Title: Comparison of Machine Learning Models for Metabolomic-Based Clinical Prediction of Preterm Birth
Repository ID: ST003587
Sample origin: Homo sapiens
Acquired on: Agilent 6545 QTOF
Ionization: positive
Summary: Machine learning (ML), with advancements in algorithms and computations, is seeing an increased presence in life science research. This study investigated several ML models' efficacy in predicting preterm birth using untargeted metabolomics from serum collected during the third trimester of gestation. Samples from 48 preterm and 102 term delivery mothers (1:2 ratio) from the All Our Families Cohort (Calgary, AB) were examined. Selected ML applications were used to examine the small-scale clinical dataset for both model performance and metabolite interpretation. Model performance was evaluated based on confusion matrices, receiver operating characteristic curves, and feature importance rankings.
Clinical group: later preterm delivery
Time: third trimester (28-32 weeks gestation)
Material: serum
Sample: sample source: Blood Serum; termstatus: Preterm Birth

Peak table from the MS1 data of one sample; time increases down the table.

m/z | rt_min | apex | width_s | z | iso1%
81.009 | 1.17 | 9.3e2 | 6 | - | -
313.079 | 1.18 | 1.1e3 | 6 | - | -
199.108 | 1.18 | 5.8e2 | 3 | - | -
193.997 | 1.18 | 1.6e3 | 5 | - | -
139.979 | 1.18 | 5.5e2 | 6 | - | -
66.004 | 1.19 | 1.9e3 | 6 | - | -
188.000 | 1.19 | 1.5e3 | 7 | - | -
86.517 | 1.19 | 1.9e3 | 5 | - | -
215.069 | 1.19 | 1.3e3 | 3 | - | -
112.990 | 1.19 | 1.1e3 | 6 | - | -
88.932 | 1.19 | 8.5e2 | 5 | - | -
157.083 | 1.20 | 1.6e3 | 6 | - | -
94.504 | 1.20 | 1.5e3 | 6 | - | -
85.498 | 1.20 | 8.4e2 | 6 | - | -
192.979 | 1.21 | 2.6e3 | 4 | - | -
89.507 | 1.21 | 2.5e3 | 4 | - | -
191.971 | 1.21 | 7.7e2 | 4 | - | -
147.030 | 1.21 | 5.8e2 | 7 | - | -
161.029 | 1.21 | 5.2e2 | 7 | - | -
132.987 | 1.21 | 5.0e2 | 3 | - | -
122.964 | 1.21 | 5.0e2 | 4 | - | -
244.993 | 1.21 | 4.5e2 | 3 | - | -
158.962 | 1.21 | 1.2e3 | 3 | - | -
132.003 | 1.21 | 1.2e3 | 3 | - | -
136.047 | 1.21 | 7.9e2 | 3 | - | -
90.507 | 1.21 | 5.6e2 | 3 | - | -
249.094 | 1.22 | 7.4e2 | 2 | - | -
149.045 | 1.22 | 6.9e2 | 2 | - | -
162.050 | 1.22 | 6.7e2 | 3 | - | -
111.020 | 1.22 | 6.3e2 | 7 | - | -
219.083 | 1.23 | 2.7e3 | 7 | 1 | 10
156.063 | 1.23 | 1.4e3 | 7 | - | -
214.141 | 1.23 | 1.1e3 | 6 | - | -
196.041 | 1.23 | 9.0e2 | 7 | - | -
140.031 | 1.23 | 8.0e2 | 5 | - | -
248.079 | 1.23 | 5.3e2 | 5 | - | -
235.997 | 1.23 | 5.3e2 | 8 | - | -
299.029 | 1.23 | 1.7e3 | 5 | - | -
230.064 | 1.23 | 1.5e3 | 5 | - | -
146.092 | 1.23 | 1.1e3 | 4 | - | -
284.169 | 1.23 | 1.0e3 | 2 | - | -
126.053 | 1.23 | 1.0e3 | 5 | - | -
203.138 | 1.23 | 8.5e2 | 3 | - | -
244.042 | 1.23 | 4.8e2 | 3 | - | -
152.031 | 1.24 | 1.4e3 | 4 | - | -
216.096 | 1.24 | 1.3e3 | 3 | - | -
102.055 | 1.24 | 1.0e3 | 4 | - | -
152.069 | 1.24 | 9.8e2 | 5 | - | -
305.083 | 1.24 | 9.3e2 | 3 | 1 | 33
386.200 | 1.24 | 9.0e2 | 2 | - | -
308.132 | 1.24 | 7.6e2 | 3 | - | -
231.142 | 1.24 | 7.5e2 | 4 | - | -
232.086 | 1.24 | 7.0e2 | 8 | - | -
103.995 | 1.24 | 6.9e2 | 5 | - | -
293.242 | 1.24 | 6.7e2 | 4 | - | -
201.123 | 1.24 | 6.7e2 | 3 | - | -
206.102 | 1.24 | 5.6e2 | 2 | - | -
337.062 | 1.24 | 5.6e2 | 2 | - | -
248.112 | 1.24 | 5.4e2 | 4 | - | -
217.126 | 1.24 | 5.0e2 | 2 | - | -
467.056 | 1.24 | 4.8e2 | 3 | - | -
224.089 | 1.24 | 4.4e2 | 2 | - | -
178.086 | 1.24 | 4.3e2 | 3 | - | -
186.112 | 1.24 | 2.5e3 | 3 | - | -
148.096 | 1.24 | 2.3e3 | 4 | - | -
215.175 | 1.24 | 2.2e3 | 4 | - | -
218.102 | 1.24 | 2.2e3 | 4 | - | -
318.078 | 1.24 | 2.1e3 | 4 | - | -
176.091 | 1.24 | 2.0e3 | 3 | - | -
144.101 | 1.24 | 1.9e3 | 3 | - | -
104.052 | 1.24 | 1.9e3 | 3 | - | -
311.195 | 1.24 | 1.8e3 | 4 | 1 | 28
205.067 | 1.24 | 1.5e3 | 6 | - | -
124.076 | 1.24 | 1.5e3 | 5 | - | -
172.096 | 1.24 | 1.5e3 | 3 | - | -
198.112 | 1.24 | 1.4e3 | 3 | - | -
191.019 | 1.24 | 1.4e3 | 3 | - | -
153.040 | 1.24 | 1.4e3 | 3 | - | -
146.117 | 1.24 | 1.3e3 | 4 | - | -
400.216 | 1.24 | 1.3e3 | 2 | - | -
227.138 | 1.24 | 1.2e3 | 3 | - | -
143.117 | 1.24 | 1.2e3 | 4 | - | -
302.120 | 1.24 | 1.1e3 | 4 | - | -
231.046 | 1.24 | 9.9e2 | 4 | - | -
102.127 | 1.24 | 9.8e2 | 7 | - | -
293.169 | 1.24 | 9.7e2 | 2 | - | -
268.138 | 1.24 | 8.9e2 | 2 | - | -
160.097 | 1.24 | 8.8e2 | 2 | - | -
244.125 | 1.24 | 8.8e2 | 3 | - | -
156.076 | 1.24 | 8.6e2 | 3 | - | -
318.117 | 1.24 | 8.3e2 | 3 | - | -
116.106 | 1.24 | 8.2e2 | 4 | - | -
113.033 | 1.24 | 7.6e2 | 3 | - | -
226.106 | 1.24 | 7.4e2 | 4 | - | -
132.065 | 1.24 | 7.3e2 | 4 | - | -
84.044 | 1.24 | 7.2e2 | 4 | - | -
210.111 | 1.24 | 7.1e2 | 6 | - | -
176.127 | 1.24 | 7.1e2 | 4 | - | -
240.083 | 1.24 | 7.0e2 | 10 | - | -
216.122 | 1.24 | 6.9e2 | 4 | - | -
204.087 | 1.24 | 6.9e2 | 3 | - | -
199.078 | 1.24 | 6.6e2 | 2 | - | -
281.184 | 1.24 | 6.5e2 | 5 | - | -
214.107 | 1.24 | 6.5e2 | 5 | - | -
259.127 | 1.24 | 6.5e2 | 3 | - | -
149.011 | 1.24 | 6.3e2 | 4 | - | -
162.076 | 1.24 | 6.0e2 | 3 | - | -
339.175 | 1.24 | 5.7e2 | 2 | - | -
405.025 | 1.24 | 5.7e2 | 3 | - | -
359.043 | 1.24 | 5.4e2 | 2 | - | -
388.228 | 1.24 | 5.3e2 | 2 | - | -
125.071 | 1.24 | 5.3e2 | 5 | - | -
159.113 | 1.24 | 5.3e2 | 5 | - | -
243.136 | 1.24 | 5.2e2 | 4 | - | -
328.221 | 1.24 | 5.1e2 | 4 | - | -
357.164 | 1.24 | 5.0e2 | 2 | - | -
250.127 | 1.24 | 5.0e2 | 3 | - | -
574.292 | 1.24 | 5.0e2 | 3 | - | -
212.127 | 1.24 | 4.9e2 | 3 | - | -
56.049 | 1.24 | 4.8e2 | 3 | - | -
292.137 | 1.24 | 4.7e2 | 3 | - | -
282.118 | 1.24 | 4.7e2 | 4 | - | -
326.178 | 1.24 | 4.7e2 | 2 | - | -
221.063 | 1.24 | 4.5e2 | 5 | - | -
157.096 | 1.24 | 4.5e2 | 4 | - | -
365.299 | 1.24 | 4.5e2 | 2 | - | -
340.193 | 1.24 | 4.3e2 | 2 | - | -
256.078 | 1.24 | 4.3e2 | 4 | - | -
95.049 | 1.25 | 2.9e3 | 3 | - | -
188.091 | 1.25 | 2.7e3 | 3 | - | -
166.085 | 1.25 | 2.7e3 | 4 | 1 | 20
217.096 | 1.25 | 2.6e3 | 4 | - | -
180.101 | 1.25 | 2.4e3 | 4 | 1 | 13
204.123 | 1.25 | 2.2e3 | 3 | - | -
173.042 | 1.25 | 2.1e3 | 4 | - | -
204.064 | 1.25 | 1.9e3 | 3 | - | -
215.139 | 1.25 | 1.8e3 | 3 | - | -
307.185 | 1.25 | 1.7e3 | 3 | - | -
236.998 | 1.25 | 1.6e3 | 5 | - | -
158.117 | 1.25 | 1.5e3 | 3 | - | -
153.064 | 1.25 | 1.5e3 | 8 | - | -
287.650 | 1.25 | 1.4e3 | 4 | 2 | 40
128.070 | 1.25 | 1.4e3 | 4 | - | -
247.078 | 1.25 | 1.4e3 | 6 | - | -
100.075 | 1.25 | 1.3e3 | 3 | - | -
344.132 | 1.25 | 1.3e3 | 3 | - | -
171.148 | 1.25 | 1.3e3 | 3 | - | -
260.112 | 1.25 | 1.3e3 | 3 | - | -
139.075 | 1.25 | 1.2e3 | 4 | - | -
114.055 | 1.25 | 1.1e3 | 4 | - | -
232.118 | 1.25 | 1.0e3 | 4 | - | -
224.127 | 1.25 | 1.0e3 | 4 | - | -
337.145 | 1.25 | 9.9e2 | 4 | - | -
172.132 | 1.25 | 9.9e2 | 4 | - | -
138.090 | 1.25 | 9.7e2 | 4 | - | -
200.125 | 1.25 | 9.7e2 | 3 | - | -
110.059 | 1.25 | 9.5e2 | 5 | - | -
206.138 | 1.25 | 9.5e2 | 3 | - | -
269.086 | 1.25 | 9.2e2 | 3 | - | -
267.058 | 1.25 | 9.2e2 | 3 | - | -
381.135 | 1.25 | 9.2e2 | 3 | - | -
126.066 | 1.25 | 8.7e2 | 4 | - | -
190.052 | 1.25 | 8.5e2 | 3 | - | -
299.193 | 1.25 | 8.1e2 | 4 | - | -
212.999 | 1.25 | 7.5e2 | 3 | - | -
258.131 | 1.25 | 7.1e2 | 3 | - | -
234.132 | 1.25 | 6.6e2 | 4 | - | -
312.109 | 1.25 | 6.3e2 | 3 | - | -
290.089 | 1.25 | 6.3e2 | 13 | - | -
324.164 | 1.25 | 6.1e2 | 3 | - | -
190.143 | 1.25 | 6.1e2 | 3 | - | -
102.091 | 1.25 | 6.0e2 | 4 | - | -
277.088 | 1.25 | 5.9e2 | 5 | - | -
218.137 | 1.25 | 5.9e2 | 3 | - | -
247.128 | 1.25 | 5.8e2 | 3 | - | -
104.070 | 1.25 | 5.5e2 | 5 | - | -
261.143 | 1.25 | 5.5e2 | 3 | - | -
246.100 | 1.25 | 5.4e2 | 7 | - | -
450.195 | 1.25 | 5.4e2 | 2 | - | -
112.050 | 1.25 | 5.2e2 | 3 | - | -
227.102 | 1.25 | 5.0e2 | 4 | - | -
342.041 | 1.25 | 4.8e2 | 3 | - | -
211.068 | 1.25 | 4.8e2 | 9 | - | -
144.065 | 1.25 | 4.7e2 | 3 | - | -
103.054 | 1.25 | 4.6e2 | 1 | - | -
96.044 | 1.25 | 4.5e2 | 1 | - | -
184.107 | 1.25 | 4.4e2 | 3 | - | -
427.189 | 1.25 | 4.4e2 | 1 | - | -
111.053 | 1.25 | 4.4e2 | 3 | - | -
288.105 | 1.25 | 4.3e2 | 4 | - | -
316.135 | 1.26 | 1.5e3 | 4 | 1 | 20
186.148 | 1.26 | 1.3e3 | 4 | - | -
263.108 | 1.26 | 1.3e3 | 6 | 1 | 27
196.096 | 1.26 | 1.0e3 | 3 | - | -
174.077 | 1.26 | 8.8e2 | 4 | - | -
234.097 | 1.26 | 8.2e2 | 4 | - | -
171.112 | 1.26 | 8.1e2 | 3 | - | -
156.101 | 1.26 | 7.9e2 | 4 | - | -
242.138 | 1.26 | 7.9e2 | 3 | - | -
228.122 | 1.26 | 7.6e2 | 3 | - | -
